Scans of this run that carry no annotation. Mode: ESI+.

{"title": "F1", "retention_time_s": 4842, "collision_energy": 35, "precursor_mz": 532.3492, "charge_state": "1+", "mass": [179.1928, 264.0360, 289.1802, 347.2775, 372.9468, 405.8633, 412.1917, 420.1030, 436.2355, 444.8155, 446.5355, 461.6523, 471.2349, 486.3767, 487.2234, 495.3428, 496.0920, 497.2773, 514.3835], "height": [14, 17, 16, 15, 30, 22, 20, 11, 20, 36, 12, 16, 33, 24, 15, 19, 37, 27, 100]}

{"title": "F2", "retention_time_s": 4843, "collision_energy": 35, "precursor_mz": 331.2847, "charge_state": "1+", "mass": [313.3040], "height": [100]}

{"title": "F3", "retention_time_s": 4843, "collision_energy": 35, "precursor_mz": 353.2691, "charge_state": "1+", "mass": [123.0843, 135.0984, 147.0628, 149.0779, 151.1738, 159.0407, 161.0851, 163.1468, 173.0913, 187.2266, 191.0376, 201.1086, 233.1681, 243.2750, 261.2830, 263.3038, 279.2142, 335.3067], "height": [3, 3, 4, 3, 2, 3, 3, 5, 6, 4, 2, 2, 2, 31, 100, 3, 8, 52]}

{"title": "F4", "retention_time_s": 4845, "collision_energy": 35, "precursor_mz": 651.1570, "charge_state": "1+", "mass": [271.1424, 433.1183, 475.1554, 519.2614, 565.1898, 633.3962], "height": [100, 5, 4, 59, 6, 2]}

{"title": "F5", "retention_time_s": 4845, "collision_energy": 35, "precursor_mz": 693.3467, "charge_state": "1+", "mass": [279.2603, 313.3824, 331.2739, 385.3055, 443.5256, 450.1528, 491.4999, 520.8325, 521.4407, 529.6325, 531.3909, 594.9732, 605.0975, 608.6149, 619.5508, 621.3505, 624.4300, 631.5919, 660.7812, 663.4449, 675.7098, 682.9460], "height": [26, 26, 27, 35, 26, 25, 39, 30, 38, 22, 31, 33, 26, 24, 47, 36, 26, 40, 62, 41, 100, 32]}

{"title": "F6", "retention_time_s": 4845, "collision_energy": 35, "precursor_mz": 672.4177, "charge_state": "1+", "mass": [331.1273, 417.2823, 435.8882, 459.3995, 477.1900, 525.4947, 541.5311, 547.0037, 565.2662, 569.3932, 578.2744, 581.0350, 583.4810, 600.2262, 611.4683, 629.3853, 637.1564, 638.5212, 641.3482, 655.1614, 655.8675, 662.6063], "height": [9, 13, 12, 16, 11, 10, 7, 8, 12, 9, 11, 8, 33, 11, 12, 16, 8, 7, 9, 100, 11, 12]}

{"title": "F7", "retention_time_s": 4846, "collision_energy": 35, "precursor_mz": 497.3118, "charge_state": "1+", "mass": [173.2232, 237.1838, 241.2227, 251.2823, 261.2768, 279.1622, 293.3575, 303.1896, 313.3182, 315.2459, 317.2564, 323.3371, 333.1959, 335.3264, 347.3064, 349.3151, 387.3961, 403.4015, 405.4029, 443.3668, 461.0328, 479.3329], "height": [3, 4, 7, 8, 6, 3, 7, 8, 20, 18, 7, 6, 6, 100, 6, 4, 6, 6, 5, 10, 5, 65]}

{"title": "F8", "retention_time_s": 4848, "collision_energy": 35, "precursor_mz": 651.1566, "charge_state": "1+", "mass": [271.1504, 403.2262, 433.1431, 519.2231, 565.1944, 632.4853], "height": [100, 3, 3, 66, 7, 3]}

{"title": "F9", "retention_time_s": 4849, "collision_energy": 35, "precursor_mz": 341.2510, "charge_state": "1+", "mass": [121.0502, 135.0962, 147.0320, 160.9869, 247.2717, 305.3185, 323.2713], "height": [3, 3, 2, 3, 5, 3, 100]}

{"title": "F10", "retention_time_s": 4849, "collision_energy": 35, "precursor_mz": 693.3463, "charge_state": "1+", "mass": [208.9164, 271.2177, 320.8029, 325.1088, 425.6508, 447.8309, 471.7520, 491.4285, 514.3844, 531.3849, 541.1580, 553.2274, 587.4694, 592.6488, 595.5688, 604.6217, 627.9423, 651.5561, 661.0980, 674.7282, 675.5634, 677.2839], "height": [21, 18, 27, 17, 18, 26, 16, 18, 21, 15, 26, 13, 13, 19, 20, 20, 23, 30, 28, 58, 100, 29]}

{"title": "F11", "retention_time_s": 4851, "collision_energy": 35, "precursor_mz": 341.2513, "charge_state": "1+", "mass": [108.9783, 120.9827, 135.0437, 148.9703, 217.1469, 231.1430, 247.2740, 305.3024, 323.2727], "height": [2, 4, 5, 2, 2, 2, 6, 4, 100]}

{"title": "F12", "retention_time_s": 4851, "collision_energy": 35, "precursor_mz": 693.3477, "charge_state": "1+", "mass": [271.1055, 322.2388, 339.2909, 347.3619, 403.0038, 502.4628, 557.5478, 561.2763, 565.5006, 568.6773, 577.6571, 595.5172, 604.3665, 607.0833, 633.2421, 637.5963, 647.7508, 660.9316, 669.4697, 674.5629, 675.6776, 684.4193], "height": [27, 38, 30, 45, 25, 76, 30, 29, 71, 43, 70, 30, 35, 65, 40, 33, 33, 67, 27, 79, 100, 75]}

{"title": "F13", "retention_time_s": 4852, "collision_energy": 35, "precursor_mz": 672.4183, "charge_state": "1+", "mass": [332.2938, 365.4257, 397.3210, 423.1728, 461.4105, 492.5649, 519.2604, 555.7012, 575.6111, 591.5482, 605.4058, 608.2089, 615.4175, 627.3049, 636.9548, 638.3317, 641.2692, 643.8938, 655.0368, 655.7750, 656.6378, 664.3161], "height": [9, 13, 8, 9, 9, 14, 8, 10, 8, 13, 11, 11, 13, 18, 12, 10, 24, 14, 100, 23, 21, 37]}

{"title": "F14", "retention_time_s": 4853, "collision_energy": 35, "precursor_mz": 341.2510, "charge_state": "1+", "mass": [121.0372, 135.0575, 217.1242, 231.0576, 247.2398, 305.3268, 323.2527], "height": [4, 4, 3, 3, 5, 4, 100]}

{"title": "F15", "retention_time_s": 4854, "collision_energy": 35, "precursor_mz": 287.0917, "mass": [200.9766, 202.0674, 202.9854, 277.9383], "height": [3, 5, 100, 5]}

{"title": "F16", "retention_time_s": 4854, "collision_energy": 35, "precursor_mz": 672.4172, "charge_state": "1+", "mass": [189.0308, 263.0557, 271.2903, 288.9663, 305.3425, 330.9024, 340.9765, 372.9763, 411.4363, 417.3475, 541.4688, 570.5651, 594.3828, 597.6121, 627.3943, 629.0992, 631.7185, 640.9033, 641.6061, 654.9033, 655.5105, 656.4756], "height": [30, 30, 56, 19, 33, 46, 33, 28, 31, 30, 28, 21, 51, 30, 58, 100, 40, 70, 30, 56, 51, 30]}

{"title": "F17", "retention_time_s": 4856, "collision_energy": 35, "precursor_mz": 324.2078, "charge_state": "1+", "mass": [212.0547, 268.2130], "height": [3, 100]}

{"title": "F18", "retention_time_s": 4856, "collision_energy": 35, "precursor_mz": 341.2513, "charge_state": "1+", "mass": [307.3143, 325.2777], "height": [5, 100]}

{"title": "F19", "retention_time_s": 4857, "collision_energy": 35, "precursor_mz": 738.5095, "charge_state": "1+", "mass": [597.4991, 598.6121, 693.3448, 721.1101], "height": [100, 43, 3, 5]}

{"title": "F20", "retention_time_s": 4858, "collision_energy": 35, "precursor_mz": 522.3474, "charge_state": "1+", "mass": [184.0149, 185.0022, 186.0755, 503.4053, 504.4349], "height": [100, 41, 13, 56, 46]}

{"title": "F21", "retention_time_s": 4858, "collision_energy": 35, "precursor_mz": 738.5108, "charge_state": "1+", "mass": [597.4996, 719.9734], "height": [100, 3]}

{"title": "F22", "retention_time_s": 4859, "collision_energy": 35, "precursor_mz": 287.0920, "mass": [200.9445, 202.1785, 202.9742, 277.9904], "height": [4, 7, 100, 8]}

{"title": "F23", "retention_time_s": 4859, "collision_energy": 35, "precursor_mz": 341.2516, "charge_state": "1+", "mass": [247.2310, 307.2417, 325.3197], "height": [2, 7, 100]}

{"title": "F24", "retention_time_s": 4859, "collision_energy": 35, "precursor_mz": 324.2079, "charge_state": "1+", "mass": [212.1275, 268.1642], "height": [4, 100]}

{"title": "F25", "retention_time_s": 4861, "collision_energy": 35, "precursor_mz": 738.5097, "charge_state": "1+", "mass": [597.5966, 720.4676], "height": [100, 3]}

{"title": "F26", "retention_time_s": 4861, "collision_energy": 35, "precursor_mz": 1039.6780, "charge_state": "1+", "mass": [502.4473, 514.7458, 520.3818, 534.3586, 644.5357, 703.2793, 794.8849, 963.7904, 980.5148, 994.5983, 1021.3347, 1022.7346], "height": [35, 2, 100, 4, 2, 13, 2, 2, 6, 2, 4, 3]}

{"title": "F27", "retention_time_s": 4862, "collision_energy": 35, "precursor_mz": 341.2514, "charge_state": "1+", "mass": [307.3263, 325.2797], "height": [6, 100]}

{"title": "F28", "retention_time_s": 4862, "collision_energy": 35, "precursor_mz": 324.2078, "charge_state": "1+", "mass": [212.0694, 268.1245], "height": [4, 100]}

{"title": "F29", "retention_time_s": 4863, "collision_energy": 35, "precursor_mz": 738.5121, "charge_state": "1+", "mass": [597.5132, 720.3332], "height": [100, 2]}

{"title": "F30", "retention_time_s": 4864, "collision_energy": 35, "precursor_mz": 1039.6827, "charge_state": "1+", "mass": [502.5182, 520.4407, 534.4200, 703.3785, 871.7833, 980.6310], "height": [31, 100, 6, 18, 3, 2]}

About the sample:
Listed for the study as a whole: Petroselinum crispum, blank sample
MS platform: LTQ-FT (Thermo Fisher Scientific)
This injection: treatment: cultivation shelf grown, 34S labeled; tissue: shoot; organism: Petroselinum crispum; cultivar: Paramount
Study: LC-MS analysis of parsley
Repository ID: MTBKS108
